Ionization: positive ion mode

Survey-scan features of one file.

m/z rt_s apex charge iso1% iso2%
115.969 426 2.0e1 - - -
549.143 427 5.3e1 - - -
712.221 427 4.4e1 - - -
182.972 428 1.7e1 - - -
475.336 430 2.9e1 - - -
382.156 430 2.5e1 - - -
764.308 430 2.3e1 - - -
360.276 430 6.7e1 - - -
265.220 430 2.4e1 - - -
346.263 431 8.2e1 - - -
311.224 431 6.3e1 - - -
387.152 431 4.0e1 - - -
133.101 431 3.7e1 - - -
764.287 431 2.6e1 - - -
107.087 431 1.8e1 - - -
235.173 431 6.4e1 - - -
307.090 431 6.3e1 - - -
159.116 431 6.1e1 - - -
346.254 431 5.8e1 - - -
585.418 431 5.5e1 - - -
311.220 431 5.4e1 - - -
1092.521 431 5.1e1 - - -
692.354 431 4.9e1 - - -
717.378 431 4.5e1 - - -
719.378 431 3.2e1 - - -
676.235 431 2.3e1 - - -
223.131 431 1.9e1 - - -
177.127 432 6.1e1 - - -
603.436 432 4.9e1 - - -
424.155 432 4.8e1 - - -
135.119 432 3.1e1 - - -
557.168 433 7.1e1 - - -
169.980 434 2.0e1 - - -
598.324 434 4.2e1 - - -
675.236 434 3.9e1 - - -
171.994 434 1.8e1 - - -
659.151 438 6.9e1 - - -
143.966 438 1.9e1 - - -
128.955 439 6.7e1 - - -
139.991 439 1.7e1 - - -
171.998 441 2.0e1 - - -
111.982 441 2.7e1 - - -
241.889 441 1.9e1 - - -
158.000 442 1.9e1 - - -
141.962 443 4.9e1 - - -
396.221 445 2.5e1 - - -
432.104 446 2.1e1 - - -
112.960 446 1.9e1 - - -
139.990 447 1.8e1 - - -
186.960 448 6.0e1 - - -
111.980 449 2.0e1 - - -
113.967 450 6.6e1 - - -
821.202 451 2.2e1 - - -
555.147 452 2.7e1 - - -
145.932 452 2.1e1 - - -
111.986 452 2.3e1 - - -
147.118 453 7.5e1 - - -
323.083 453 6.6e1 - - -
283.067 453 4.3e1 - - -
613.300 453 7.4e1 1 26 -
112.959 453 1.8e1 - - -
525.137 455 3.4e1 - - -
267.071 456 5.9e1 - - -
253.075 456 2.3e1 - - -
369.205 457 6.0e1 - - -
489.359 457 5.5e1 - - -
151.113 457 3.7e1 - - -
125.097 457 2.2e1 - - -
678.210 457 2.0e1 - - -
390.164 457 1.7e1 - - -
1097.569 457 7.6e1 - - -
369.199 457 6.5e1 - - -
713.408 457 5.9e1 - - -
625.476 457 5.9e1 - - -
1098.557 457 5.9e1 - - -
596.308 457 5.4e1 - - -
167.143 457 5.2e1 - - -
426.175 457 5.2e1 - - -
851.542 457 4.5e1 - - -
171.104 457 3.9e1 - - -
779.311 457 3.1e1 - - -
1102.568 457 2.7e1 - - -
780.338 457 1.7e1 - - -
348.280 458 7.3e1 1 22 -
133.102 458 5.8e1 - - -
257.229 458 4.7e1 - - -
165.128 458 2.9e1 - - -
384.173 458 2.8e1 - - -
589.452 458 2.7e1 - - -
711.404 458 2.5e1 - - -
697.391 458 2.2e1 - - -
427.168 458 1.8e1 - - -
301.257 458 5.5e1 - - -
521.311 458 2.4e1 - - -
481.313 459 7.2e1 - - -
601.321 459 6.5e1 - - -
602.314 459 3.2e1 - - -
141.964 459 3.1e1 - - -
110.021 459 2.3e1 - - -
269.182 460 3.3e1 - - -
427.197 461 1.9e1 - - -
268.085 462 5.3e1 - - -
105.069 462 3.7e1 - - -
109.102 462 2.1e1 - - -
119.087 463 7.6e1 - - -
273.082 463 7.5e1 - - -
137.133 463 7.3e1 - - -
761.304 463 4.6e1 - - -
121.101 463 3.5e1 - - -
481.253 463 3.4e1 - - -
751.305 463 3.3e1 - - -
1463.727 463 2.0e1 - - -
137.096 463 1.9e1 - - -
107.087 463 1.7e1 - - -
452.232 463 7.7e1 - - -
135.117 463 5.6e1 - - -
536.150 463 4.2e1 - - -
489.248 463 1.8e1 - - -
504.218 464 3.7e1 - - -
754.310 464 2.2e1 - - -
236.063 464 1.9e1 - - -
274.080 464 1.7e1 - - -
186.958 465 5.1e1 - - -
110.017 466 2.7e1 - - -
139.992 467 2.1e1 - - -
115.964 468 2.3e1 - - -
113.967 468 7.5e1 - - -
141.960 469 6.1e1 - - -
293.212 470 1.8e1 - - -
158.006 471 1.7e1 - - -
351.214 471 2.2e1 - - -
241.886 472 3.1e1 - - -
186.957 474 6.1e1 - - -
169.978 474 2.8e1 - - -
141.962 474 5.6e1 - - -
112.017 475 4.8e1 - - -
258.233 475 1.9e1 - - -
679.280 475 3.1e1 - - -
680.278 476 4.9e1 - - -
143.963 476 2.1e1 - - -
682.269 476 4.6e1 - - -
684.261 476 4.0e1 - - -
487.266 476 2.1e1 - - -
620.219 476 2.0e1 - - -
159.967 477 2.1e1 - - -
602.351 477 7.4e1 1 32 -
283.243 477 6.5e1 - - -
505.292 477 5.2e1 1 35 -
679.267 477 4.4e1 - - -
283.249 478 6.3e1 - - -
680.261 478 5.6e1 - - -
513.286 478 3.9e1 - - -
682.279 478 3.7e1 - - -
302.259 478 3.4e1 - - -
1222.572 478 2.3e1 - - -
273.219 478 2.2e1 - - -
566.314 479 6.1e1 - - -
485.285 479 3.0e1 - - -
636.228 479 5.0e1 1 63 -
511.258 479 1.7e1 - - -
547.295 480 3.9e1 - - -
565.296 480 3.0e1 - - -
529.281 480 2.0e1 - - -
143.958 481 1.9e1 - - -
159.962 483 1.7e1 - - -
186.958 484 7.5e1 - - -
182.975 484 2.0e1 - - -
115.967 485 2.6e1 - - -
112.963 485 2.5e1 - - -
557.175 485 2.1e1 - - -
110.018 486 2.8e1 - - -
679.276 486 2.4e1 - - -
141.960 487 5.3e1 - - -
241.891 488 3.0e1 - - -
143.960 488 2.8e1 - - -
171.997 488 2.2e1 - - -
141.959 490 5.3e1 - - -
149.025 491 2.6e1 - - -
114.974 491 1.7e1 - - -
112.016 491 5.3e1 - - -
156.973 491 2.2e1 - - -
569.158 493 1.7e1 - - -
139.990 494 3.1e1 - - -
145.930 494 2.2e1 - - -
115.966 494 2.9e1 - - -
159.965 496 1.8e1 - - -
186.960 497 7.1e1 - - -
112.962 497 2.4e1 - - -
169.983 497 2.2e1 - - -
184.983 498 2.4e1 - - -
154.986 498 1.9e1 - - -
111.986 500 3.1e1 - - -
141.961 501 5.4e1 - - -
303.887 502 1.9e1 - - -
114.973 502 1.8e1 - - -
159.962 503 1.9e1 - - -
154.984 505 2.2e1 - - -
130.968 507 7.5e1 - - -
171.993 508 1.9e1 - - -
112.958 509 3.2e1 - - -
182.978 510 2.0e1 - - -
265.110 510 3.2e1 - - -
299.244 510 1.8e1 - - -
159.962 512 2.4e1 - - -
143.964 512 2.4e1 - - -
171.996 512 1.9e1 - - -
184.984 514 2.7e1 - - -
186.957 514 7.0e1 - - -
169.983 515 3.1e1 - - -
100.506 516 2.3e1 - - -
145.933 518 2.3e1 - - -
112.016 518 5.8e1 - - -
387.181 518 2.2e1 - - -
110.019 519 3.2e1 - - -
111.520 521 1.8e1 - - -
114.971 522 1.8e1 - - -
241.884 522 3.2e1 - - -
186.961 523 7.6e1 - - -
143.958 524 2.3e1 - - -
139.992 525 2.8e1 - - -
100.509 526 3.2e1 - - -
258.887 526 2.0e1 - - -
111.983 531 3.4e1 - - -
159.965 532 2.0e1 - - -
145.926 532 1.7e1 - - -
139.989 532 2.8e1 - - -
275.202 533 5.2e1 - - -
364.140 533 1.7e1 - - -
154.985 533 2.3e1 - - -
184.982 534 2.6e1 - - -
186.958 534 6.7e1 - - -
275.206 536 4.8e1 - - -
115.965 536 2.8e1 - - -
100.509 537 3.6e1 - - -
333.209 537 3.0e1 - - -
139.991 537 2.9e1 - - -
143.959 538 2.0e1 - - -
111.518 539 2.0e1 - - -
258.887 539 1.9e1 - - -
241.886 539 3.1e1 - - -
154.987 539 2.2e1 - - -
139.989 540 3.0e1 - - -
143.963 542 2.2e1 - - -
154.993 542 2.4e1 - - -
433.241 544 4.2e1 - - -
489.098 544 3.7e1 - - -
115.963 545 2.7e1 - - -
268.127 545 1.9e1 - - -
486.099 545 8.0e1 - - -
145.933 545 2.6e1 - - -
440.085 545 2.5e1 - - -
474.255 546 1.9e1 - - -
281.102 546 6.4e1 - - -
366.041 546 3.4e1 - - -
488.114 546 1.7e1 - - -
111.981 547 2.3e1 - - -
420.235 547 1.9e1 - - -
147.068 547 2.9e1 - - -
288.289 548 5.1e1 - - -
369.167 548 3.7e1 - - -
419.232 549 8.4e1 - - -
411.176 549 1.9e1 - - -
143.957 549 2.1e1 - - -
281.103 550 4.7e1 - - -
797.336 550 2.2e1 - - -
425.146 550 4.3e1 - - -
323.042 550 2.2e1 - - -
389.188 551 5.4e1 - - -
489.109 551 3.0e1 - - -
139.989 554 3.6e1 - - -
114.970 555 1.8e1 - - -
288.295 556 3.8e1 - - -
241.884 556 2.8e1 - - -
143.963 556 2.3e1 - - -
241.890 559 3.1e1 - - -
418.223 559 2.3e1 - - -
258.890 559 1.8e1 - - -
171.997 560 2.1e1 - - -
145.940 561 2.7e1 - - -
169.982 561 2.2e1 - - -
288.290 562 2.1e1 - - -
110.018 564 3.4e1 - - -
112.957 564 2.3e1 - - -
110.020 566 3.2e1 - - -
184.986 566 2.9e1 - - -
186.961 566 6.6e1 - - -
111.521 567 2.4e1 - - -
143.962 568 2.9e1 - - -
141.961 569 6.7e1 - - -
169.980 570 2.2e1 - - -
171.994 570 2.0e1 - - -
140.995 570 1.9e1 - - -
128.951 571 7.4e1 - - -
143.960 573 3.7e1 - - -
141.964 573 6.4e1 - - -
159.967 574 1.7e1 - - -
139.986 574 3.6e1 - - -
243.891 576 1.9e1 - - -
140.988 577 1.8e1 - - -
258.894 578 2.4e1 - - -
110.018 578 3.5e1 - - -
139.990 578 3.4e1 - - -
110.021 579 2.8e1 - - -
141.960 580 6.4e1 - - -
112.959 580 2.3e1 - - -
275.207 580 1.9e1 - - -
115.966 580 3.5e1 - - -
130.967 581 6.8e1 - - -
111.982 582 3.3e1 - - -
115.967 582 2.6e1 - - -
241.888 583 3.8e1 - - -
184.988 583 2.7e1 - - -
303.888 584 1.8e1 - - -
110.019 585 4.8e1 - - -
154.988 588 3.0e1 - - -
241.883 589 3.9e1 - - -
183.081 590 4.5e1 - - -
112.959 591 2.0e1 - - -
258.884 592 2.4e1 - - -
241.887 592 4.2e1 - - -
115.968 593 2.8e1 - - -
169.983 594 2.2e1 - - -
111.518 595 2.6e1 - - -
141.963 598 7.2e1 - - -
184.985 598 2.9e1 - - -
115.964 599 2.9e1 - - -
112.960 599 1.8e1 - - -
111.985 600 2.8e1 - - -
169.984 600 2.0e1 - - -
437.193 600 4.8e1 - - -
416.212 601 3.9e1 - - -
303.893 601 1.9e1 - - -
186.959 601 7.2e1 - - -
460.267 601 3.9e1 - - -
159.966 602 2.4e1 - - -
141.963 602 6.7e1 - - -
460.273 602 4.1e1 1 31 -
115.968 603 2.7e1 - - -
140.998 603 1.7e1 - - -
111.984 605 2.8e1 - - -
446.263 606 6.6e1 - - -
416.216 606 2.9e1 - - -
139.986 607 4.7e1 - - -
111.521 607 2.7e1 - - -
318.300 607 4.9e1 - - -
241.887 607 4.1e1 - - -
113.017 607 1.9e1 - - -
139.989 608 4.1e1 - - -
184.980 609 2.7e1 - - -
416.224 609 2.0e1 - - -
243.884 609 1.9e1 - - -
318.303 610 4.3e1 - - -
141.960 611 6.5e1 - - -
141.001 611 1.9e1 - - -
169.975 611 1.8e1 - - -
135.118 613 1.8e1 - - -
337.238 613 8.0e1 - - -
335.272 614 3.3e1 - - -
346.300 614 6.1e1 - - -
258.893 614 2.1e1 - - -
497.309 615 7.1e1 - - -
659.367 615 6.6e1 - - -
366.145 615 4.5e1 - - -
261.226 615 3.5e1 - - -
367.652 615 3.3e1 - - -
169.979 615 1.9e1 - - -
368.641 615 1.8e1 - - -
354.277 615 5.3e1 - - -
139.990 615 3.8e1 - - -
733.315 615 2.4e1 - - -
354.272 616 4.7e1 - - -
701.360 616 2.7e1 - - -
113.965 617 8.2e1 - - -
660.359 617 3.4e1 - - -
141.962 617 6.3e1 - - -
731.285 618 5.3e1 - - -
114.969 618 1.8e1 - - -
184.981 618 3.6e1 - - -
346.295 619 4.7e1 - - -
368.144 619 3.0e1 2 47 -
111.521 619 2.4e1 - - -
111.982 620 2.6e1 - - -
677.389 620 1.9e1 - - -
381.264 621 6.5e1 - - -
143.962 622 4.2e1 - - -
367.645 622 1.9e1 - - -
390.317 624 3.6e1 - - -
477.285 624 3.3e1 - - -
243.887 624 2.2e1 - - -
335.263 624 4.0e1 - - -
111.519 624 2.6e1 - - -
182.983 625 2.6e1 - - -
139.989 625 4.2e1 - - -
112.521 625 2.1e1 - - -
492.279 625 2.1e1 - - -
540.312 626 1.9e1 - - -
181.124 626 2.4e1 - - -
186.960 627 7.3e1 - - -
140.994 627 1.7e1 - - -
141.960 627 5.6e1 - - -
